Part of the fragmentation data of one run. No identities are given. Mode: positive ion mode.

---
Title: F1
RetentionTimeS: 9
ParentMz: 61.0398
productMz: [61.011,61.029,61.040,61.065,61.084]
rel_int: [42,20,100,19,23]

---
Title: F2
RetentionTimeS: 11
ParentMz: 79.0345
productMz: [61.011,62.019,62.990,63.998]
rel_int: [35,8,4,100]

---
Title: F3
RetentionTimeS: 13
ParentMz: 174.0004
productMz: [116.966,117.966,130.982,131.954,131.982,132.081,145.997,159.013,159.985,160.014]
rel_int: [12,5,7,6,7,5,7,14,10,100]

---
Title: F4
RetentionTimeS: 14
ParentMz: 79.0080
productMz: [61.011,62.019,62.990,63.998]
rel_int: [34,9,4,100]

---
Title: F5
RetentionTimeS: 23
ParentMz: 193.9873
productMz: [58.065,89.907,106.964,130.107,135.044,138.128,149.060,152.107,162.055,166.123]
rel_int: [35,29,28,31,100,43,33,35,31,78]

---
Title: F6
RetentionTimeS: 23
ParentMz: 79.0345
productMz: [61.011,62.019,62.990,63.998]
rel_int: [34,8,3,100]

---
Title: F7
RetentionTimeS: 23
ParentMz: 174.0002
productMz: [116.966,117.966,130.982,131.954,131.982,132.081,145.997,159.013,159.985,160.014]
rel_int: [14,6,9,7,7,6,8,15,10,100]

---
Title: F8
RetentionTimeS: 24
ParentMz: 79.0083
productMz: [61.011,62.019,62.990,63.998]
rel_int: [34,8,4,100]

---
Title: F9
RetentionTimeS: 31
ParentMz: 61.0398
productMz: [61.011,61.029,61.040,61.065,61.084]
rel_int: [38,19,100,22,20]

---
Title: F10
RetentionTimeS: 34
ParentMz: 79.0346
productMz: [61.011,62.019,62.990,63.998]
rel_int: [34,9,4,100]

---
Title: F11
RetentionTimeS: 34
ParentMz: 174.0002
productMz: [116.966,117.966,130.982,131.954,131.982,132.081,145.997,159.013,159.985,160.014]
rel_int: [14,5,7,6,8,5,8,15,11,100]

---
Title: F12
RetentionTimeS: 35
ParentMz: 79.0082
productMz: [61.011,62.019,62.990,63.998]
rel_int: [34,9,4,100]

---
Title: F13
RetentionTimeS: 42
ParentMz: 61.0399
productMz: [61.011,61.029,61.040,61.065,61.084]
rel_int: [40,21,100,20,22]

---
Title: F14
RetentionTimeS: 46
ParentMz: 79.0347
productMz: [61.011,62.019,62.990,63.998]
rel_int: [34,8,4,100]

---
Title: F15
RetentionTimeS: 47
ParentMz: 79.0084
productMz: [61.011,62.019,62.990,63.998]
rel_int: [34,8,4,100]

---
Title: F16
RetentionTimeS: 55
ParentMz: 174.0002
productMz: [116.966,117.966,130.982,131.953,131.982,132.081,145.997,159.013,159.985,160.014]
rel_int: [14,5,8,6,8,6,7,15,10,100]

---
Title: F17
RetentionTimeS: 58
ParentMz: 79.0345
productMz: [61.011,62.019,62.990,63.998]
rel_int: [34,8,3,100]

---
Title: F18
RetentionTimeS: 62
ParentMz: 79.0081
productMz: [61.011,62.019,62.990,63.998]
rel_int: [34,8,3,100]

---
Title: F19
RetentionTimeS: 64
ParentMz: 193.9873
productMz: [58.065,98.060,135.044,138.128,147.970,148.120,149.060,152.107,166.123,189.776]
rel_int: [42,34,99,60,36,30,39,70,100,30]

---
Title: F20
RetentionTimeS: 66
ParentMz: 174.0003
productMz: [116.966,117.966,130.982,131.953,131.982,132.081,145.997,159.013,159.985,160.014]
rel_int: [14,6,9,7,8,5,8,15,11,100]

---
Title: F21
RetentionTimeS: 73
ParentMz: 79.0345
productMz: [61.011,62.019,62.990,63.998]
rel_int: [35,8,4,100]

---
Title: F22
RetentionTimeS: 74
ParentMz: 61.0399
productMz: [61.011,61.029,61.040,61.065,61.084]
rel_int: [37,23,100,25,22]

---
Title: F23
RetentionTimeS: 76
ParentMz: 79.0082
productMz: [61.011,62.019,62.990,63.998]
rel_int: [35,8,4,100]

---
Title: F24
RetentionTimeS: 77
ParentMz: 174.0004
productMz: [116.966,117.966,130.982,131.953,131.982,132.081,145.997,159.013,159.985,160.014]
rel_int: [15,6,9,8,9,5,8,15,13,100]

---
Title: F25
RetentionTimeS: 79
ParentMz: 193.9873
productMz: [58.065,65.994,74.086,98.044,135.044,138.128,152.107,166.123]
rel_int: [46,31,35,39,73,75,44,100]

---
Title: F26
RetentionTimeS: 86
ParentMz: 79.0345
productMz: [61.011,62.019,62.990,63.998]
rel_int: [35,8,4,100]

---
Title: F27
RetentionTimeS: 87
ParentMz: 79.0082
productMz: [61.011,62.019,62.990,63.998]
rel_int: [34,8,4,100]

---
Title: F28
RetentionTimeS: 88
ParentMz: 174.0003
productMz: [116.966,117.966,130.982,131.954,131.982,132.081,145.997,159.013,159.985,160.014]
rel_int: [15,5,9,7,8,5,7,15,12,100]

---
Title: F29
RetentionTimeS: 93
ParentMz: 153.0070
productMz: [84.960,88.953,102.970,103.006,107.001,116.986,120.981,121.017,134.997,139.027]
rel_int: [100,4,16,2,2,5,4,11,4,2]

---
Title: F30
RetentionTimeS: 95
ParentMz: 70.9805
productMz: [56.965,70.981]
rel_int: [100,48]

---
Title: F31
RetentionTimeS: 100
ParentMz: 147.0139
productMz: [56.965,84.960,100.991,102.970,105.003,119.002,120.981,137.012]
rel_int: [8,100,5,17,2,12,4,14]

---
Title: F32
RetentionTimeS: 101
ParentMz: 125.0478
productMz: [60.958,70.980,83.049,88.953,88.990,92.950,106.963,107.001,110.960,111.024]
rel_int: [3,8,2,100,20,18,11,28,2,4]

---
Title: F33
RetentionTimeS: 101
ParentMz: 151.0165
productMz: [68.982,86.956,86.993,91.024,101.008,105.003,119.019,132.903,133.035,137.030]
rel_int: [16,3,17,2,36,9,100,3,2,12]

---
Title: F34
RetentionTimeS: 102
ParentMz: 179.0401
productMz: [84.960,102.970,119.002,119.019,137.012,146.997,151.009,155.022,161.030,165.007]
rel_int: [46,8,10,13,32,34,6,15,6,100]

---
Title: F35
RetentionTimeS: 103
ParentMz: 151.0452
productMz: [68.982,86.956,86.993,91.024,101.009,105.003,119.019,132.903,133.035,137.030]
rel_int: [19,3,16,2,39,7,100,4,2,12]

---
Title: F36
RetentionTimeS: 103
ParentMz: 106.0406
productMz: [59.999,69.983,71.999,74.014,78.009,87.956,87.994,90.009,92.025,96.020]
rel_int: [8,55,5,3,11,10,100,4,8,3]

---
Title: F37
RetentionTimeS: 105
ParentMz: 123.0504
productMz: [68.982,81.070,84.960,86.956,86.964,86.993,95.049,104.908,105.004,119.019]
rel_int: [53,3,8,17,10,100,2,4,84,2]

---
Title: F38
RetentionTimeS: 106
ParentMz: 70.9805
productMz: [56.965,70.981]
rel_int: [100,84]

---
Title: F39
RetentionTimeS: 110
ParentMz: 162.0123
productMz: [84.960,122.978,124.976,131.984,133.981,138.991,140.989,142.967,147.997,149.994]
rel_int: [9,8,4,41,6,14,100,4,28,13]

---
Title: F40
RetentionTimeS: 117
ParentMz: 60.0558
productMz: [60.045,60.056,60.081]
rel_int: [28,95,100]

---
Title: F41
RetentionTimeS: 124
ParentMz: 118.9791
productMz: [58.029,79.054,90.948,91.054,93.070,103.054,104.964,117.070]
rel_int: [1,3,1,100,1,2,2,5]

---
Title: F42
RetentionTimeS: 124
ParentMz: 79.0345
productMz: [61.011,62.019,62.990,63.998]
rel_int: [34,9,4,100]

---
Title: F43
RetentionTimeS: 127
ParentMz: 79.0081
productMz: [61.011,62.019,62.990,63.998]
rel_int: [34,8,4,100]

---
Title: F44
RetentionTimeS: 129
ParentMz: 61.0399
productMz: [61.011,61.040,61.048,61.065,61.084]
rel_int: [13,100,14,5,6]

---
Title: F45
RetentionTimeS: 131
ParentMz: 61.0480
productMz: [61.011,61.040,61.042,61.048,61.084]
rel_int: [4,38,16,100,2]

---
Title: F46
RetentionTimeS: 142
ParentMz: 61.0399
productMz: [61.011,61.029,61.040,61.042,61.048,61.078,61.084]
rel_int: [17,16,87,15,100,2,12]

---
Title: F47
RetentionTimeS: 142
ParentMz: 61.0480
productMz: [61.011,61.029,61.040,61.042,61.048,61.084]
rel_int: [18,17,80,16,100,10]

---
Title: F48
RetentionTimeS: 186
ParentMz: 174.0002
productMz: [116.966,117.966,130.982,131.953,131.982,132.081,145.997,159.013,159.985,160.014]
rel_int: [17,6,9,8,8,7,8,16,13,100]

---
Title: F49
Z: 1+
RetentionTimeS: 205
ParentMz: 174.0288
productMz: [116.966,117.966,130.982,131.953,131.982,132.081,145.997,159.013,159.985,160.014]
rel_int: [17,6,9,8,8,7,9,15,13,100]

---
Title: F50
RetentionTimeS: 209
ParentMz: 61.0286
productMz: [61.011,61.029,61.040,61.048,61.065,61.084]
rel_int: [21,22,100,13,23,14]

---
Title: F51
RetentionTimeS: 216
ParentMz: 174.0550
productMz: [116.966,130.982,131.953,131.982,132.081,145.997,159.013,159.985,160.014,174.055]
rel_int: [18,10,9,8,6,9,17,15,100,94]

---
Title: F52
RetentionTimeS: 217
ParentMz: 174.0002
productMz: [116.966,117.966,130.982,131.953,131.982,132.081,145.997,159.013,159.985,160.014]
rel_int: [18,6,10,10,9,6,8,15,15,100]

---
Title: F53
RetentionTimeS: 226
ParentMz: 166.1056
productMz: [104.964,105.964,110.097,120.081,124.076,124.095,138.055,138.092,148.076,166.106]
rel_int: [1,1,1,1,1,1,1,1,1,100]

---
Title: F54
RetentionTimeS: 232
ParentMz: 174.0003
productMz: [116.966,117.966,130.982,131.953,131.982,132.081,145.997,159.013,159.985,160.014]
rel_int: [18,5,11,9,8,6,8,18,14,100]

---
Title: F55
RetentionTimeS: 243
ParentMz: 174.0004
productMz: [116.966,117.966,130.982,131.953,131.982,132.081,145.997,159.013,159.985,160.014]
rel_int: [17,6,10,9,8,8,8,15,13,100]

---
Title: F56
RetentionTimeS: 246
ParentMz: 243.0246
productMz: [180.063,197.090]
rel_int: [100,28]

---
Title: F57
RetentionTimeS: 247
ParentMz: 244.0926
productMz: [180.063,181.066,197.090,198.093]
rel_int: [21,100,4,26]

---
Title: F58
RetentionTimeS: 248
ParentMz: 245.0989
productMz: [180.063,181.067,182.069,197.090,198.094,199.096,245.100]
rel_int: [100,30,100,26,6,24,23]

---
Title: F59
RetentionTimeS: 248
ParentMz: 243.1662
productMz: [180.063,197.090]
rel_int: [100,27]

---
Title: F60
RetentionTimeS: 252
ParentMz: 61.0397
productMz: [61.011,61.029,61.040,61.065,61.084]
rel_int: [24,24,100,19,15]

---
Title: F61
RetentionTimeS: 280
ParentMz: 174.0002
productMz: [116.966,117.966,130.982,131.954,131.982,132.081,145.997,159.013,159.985,160.014]
rel_int: [19,6,10,9,8,5,8,16,14,100]

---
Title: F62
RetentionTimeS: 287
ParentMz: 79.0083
productMz: [61.011,62.019,62.990,63.998]
rel_int: [35,8,4,100]

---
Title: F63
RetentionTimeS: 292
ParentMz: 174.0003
productMz: [116.966,117.966,130.982,131.954,131.982,132.081,145.997,159.013,159.985,160.014]
rel_int: [15,6,9,8,8,7,9,17,13,100]

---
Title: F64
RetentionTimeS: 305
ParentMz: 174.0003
productMz: [116.966,117.966,130.982,131.954,131.982,132.081,145.997,159.013,159.985,160.014]
rel_int: [16,5,9,7,7,6,8,16,13,100]

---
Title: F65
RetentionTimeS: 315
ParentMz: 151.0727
productMz: [72.937,84.056,88.969,90.948,102.948,104.964,118.979,122.974,136.990,151.073]
rel_int: [4,18,6,13,4,54,10,26,11,100]

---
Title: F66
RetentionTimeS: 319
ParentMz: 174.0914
productMz: [116.966,130.982,131.953,131.982,132.081,145.997,159.013,159.985,160.014,174.092]
rel_int: [6,3,2,3,2,3,5,5,33,100]

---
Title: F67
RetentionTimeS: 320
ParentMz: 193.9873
productMz: [58.065,135.044,136.076,138.128,148.076,149.060,166.123,176.071,176.082,176.107]
rel_int: [56,100,36,50,36,68,58,56,37,86]

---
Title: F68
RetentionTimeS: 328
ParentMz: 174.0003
productMz: [116.966,130.982,131.954,131.982,132.081,145.997,157.997,159.013,159.985,160.014]
rel_int: [14,8,6,8,7,8,5,15,11,100]

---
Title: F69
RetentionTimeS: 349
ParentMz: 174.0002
productMz: [116.966,117.966,130.982,131.953,131.982,132.081,145.997,159.013,159.985,160.014]
rel_int: [19,6,11,9,9,7,9,16,14,100]

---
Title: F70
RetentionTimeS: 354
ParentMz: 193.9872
productMz: [81.034,121.066,135.044,149.060,152.071,152.107,166.123,176.071,176.108,177.103]
rel_int: [53,41,100,38,43,56,68,53,46,50]

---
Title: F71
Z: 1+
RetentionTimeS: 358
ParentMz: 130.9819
productMz: [68.943,91.054,103.054,116.062,116.967,130.982]
rel_int: [14,34,13,10,22,100]

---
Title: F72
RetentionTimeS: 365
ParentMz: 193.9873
productMz: [58.066,81.034,135.044,138.129,149.060,166.086,166.123,176.071,176.107,180.066]
rel_int: [53,51,80,35,47,39,51,38,100,33]

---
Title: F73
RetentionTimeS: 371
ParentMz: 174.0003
productMz: [116.966,117.966,130.982,131.953,131.982,132.081,145.997,159.013,159.985,160.014]
rel_int: [16,6,10,9,9,7,7,17,13,100]

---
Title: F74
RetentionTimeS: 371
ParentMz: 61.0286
productMz: [61.011,61.029,61.040,61.065,61.084]
rel_int: [22,24,100,17,15]

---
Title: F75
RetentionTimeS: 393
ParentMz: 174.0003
productMz: [116.966,130.982,131.953,131.982,132.081,145.997,157.997,159.013,159.985,160.014]
rel_int: [18,10,8,9,6,9,5,16,14,100]

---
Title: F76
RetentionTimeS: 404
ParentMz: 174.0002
productMz: [116.966,117.966,130.982,131.954,131.982,132.081,145.997,159.013,159.985,160.014]
rel_int: [17,5,9,7,8,6,8,15,12,100]

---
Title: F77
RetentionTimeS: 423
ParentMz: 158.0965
productMz: [95.037,96.045,102.091,115.970,129.986,144.001,156.001,158.096]
rel_int: [18,100,2,7,13,18,5,80]

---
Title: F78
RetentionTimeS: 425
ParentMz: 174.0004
productMz: [116.966,117.966,130.982,131.954,131.982,132.081,145.997,159.013,159.985,160.014]
rel_int: [18,6,11,9,8,6,7,15,13,100]

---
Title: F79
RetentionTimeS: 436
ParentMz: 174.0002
productMz: [116.966,117.966,130.982,131.954,131.982,132.081,145.997,159.013,159.985,160.014]
rel_int: [16,6,10,8,9,8,9,16,13,100]

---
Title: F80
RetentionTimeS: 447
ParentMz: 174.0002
productMz: [116.966,117.966,130.982,131.953,131.982,132.081,145.997,159.013,159.985,160.014]
rel_int: [17,6,11,8,8,8,8,16,13,100]

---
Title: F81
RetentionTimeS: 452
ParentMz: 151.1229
productMz: [72.937,88.969,90.948,102.948,104.964,108.958,118.979,122.974,136.990,151.123]
rel_int: [5,8,17,5,73,4,13,34,16,100]

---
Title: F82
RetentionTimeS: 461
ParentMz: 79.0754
productMz: [61.011,62.019,62.990,63.998]
rel_int: [34,8,3,100]

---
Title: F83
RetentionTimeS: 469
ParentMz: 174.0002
productMz: [116.966,117.966,130.982,131.953,131.982,132.081,145.997,159.013,159.985,160.014]
rel_int: [14,6,9,7,8,6,8,15,10,100]

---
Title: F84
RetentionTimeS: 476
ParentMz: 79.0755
productMz: [61.011,62.019,62.990,63.998]
rel_int: [34,8,4,100]

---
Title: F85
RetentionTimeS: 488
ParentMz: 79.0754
productMz: [61.011,62.019,62.990,63.998]
rel_int: [35,8,4,100]

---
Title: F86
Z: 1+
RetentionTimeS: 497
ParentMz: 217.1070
productMz: [55.054,83.049,83.086,85.065,111.044,129.055,155.070,173.081,199.097,217.107]
rel_int: [5,7,5,5,23,7,100,21,5,59]

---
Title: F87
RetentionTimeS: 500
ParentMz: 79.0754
productMz: [61.011,62.019,62.990,63.998]
rel_int: [34,8,4,100]

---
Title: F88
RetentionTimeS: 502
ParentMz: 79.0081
productMz: [61.011,62.019,62.990,63.998]
rel_int: [34,8,4,100]

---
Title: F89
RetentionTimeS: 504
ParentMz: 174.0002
productMz: [116.966,117.966,130.982,131.953,131.982,132.081,145.997,159.013,159.985,160.014]
rel_int: [12,5,8,6,7,5,8,15,10,100]

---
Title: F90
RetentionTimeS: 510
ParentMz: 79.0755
productMz: [61.011,62.019,62.990,63.998]
rel_int: [34,8,4,100]

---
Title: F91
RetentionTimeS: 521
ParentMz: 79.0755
productMz: [61.011,62.019,62.990,63.998]
rel_int: [35,8,3,100]

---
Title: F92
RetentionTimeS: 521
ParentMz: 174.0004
productMz: [116.966,117.966,130.982,131.953,131.982,145.997,157.997,159.013,159.985,160.014]
rel_int: [12,5,8,6,8,8,5,15,10,100]

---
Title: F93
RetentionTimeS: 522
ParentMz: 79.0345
productMz: [61.011,62.019,62.990,63.998]
rel_int: [34,8,4,100]

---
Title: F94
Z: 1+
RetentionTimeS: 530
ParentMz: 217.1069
productMz: [83.049,83.086,85.065,101.060,111.044,129.055,155.070,173.081,199.097,217.107]
rel_int: [6,5,5,6,22,7,100,22,5,77]

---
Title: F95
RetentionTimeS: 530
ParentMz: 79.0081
productMz: [61.011,62.019,62.990,63.998]
rel_int: [34,8,3,100]

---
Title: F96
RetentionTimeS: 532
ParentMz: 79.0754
productMz: [61.011,62.019,62.990,63.998]
rel_int: [34,8,4,100]

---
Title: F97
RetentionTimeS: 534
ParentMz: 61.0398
productMz: [61.011,61.029,61.040,61.065,61.084]
rel_int: [27,23,100,66,27]

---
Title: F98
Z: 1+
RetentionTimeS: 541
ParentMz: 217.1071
productMz: [83.049,83.086,85.065,101.060,111.044,127.076,129.055,155.070,173.081,217.107]
rel_int: [6,5,5,5,24,4,8,100,25,69]

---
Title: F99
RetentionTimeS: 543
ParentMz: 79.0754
productMz: [61.011,62.019,62.990,63.998]
rel_int: [35,8,4,100]

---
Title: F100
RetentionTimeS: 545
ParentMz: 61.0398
productMz: [61.011,61.029,61.040,61.065,61.084]
rel_int: [35,25,100,82,34]

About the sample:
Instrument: Q Exactive HF
Study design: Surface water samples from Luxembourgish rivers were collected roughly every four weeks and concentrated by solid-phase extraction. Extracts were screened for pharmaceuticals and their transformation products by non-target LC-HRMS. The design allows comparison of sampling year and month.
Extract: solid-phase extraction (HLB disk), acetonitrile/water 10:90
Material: river surface water
Method: LC-HRMS Q Exactive HF, positive mode
Setting: river, Luxembourg monitoring
Title: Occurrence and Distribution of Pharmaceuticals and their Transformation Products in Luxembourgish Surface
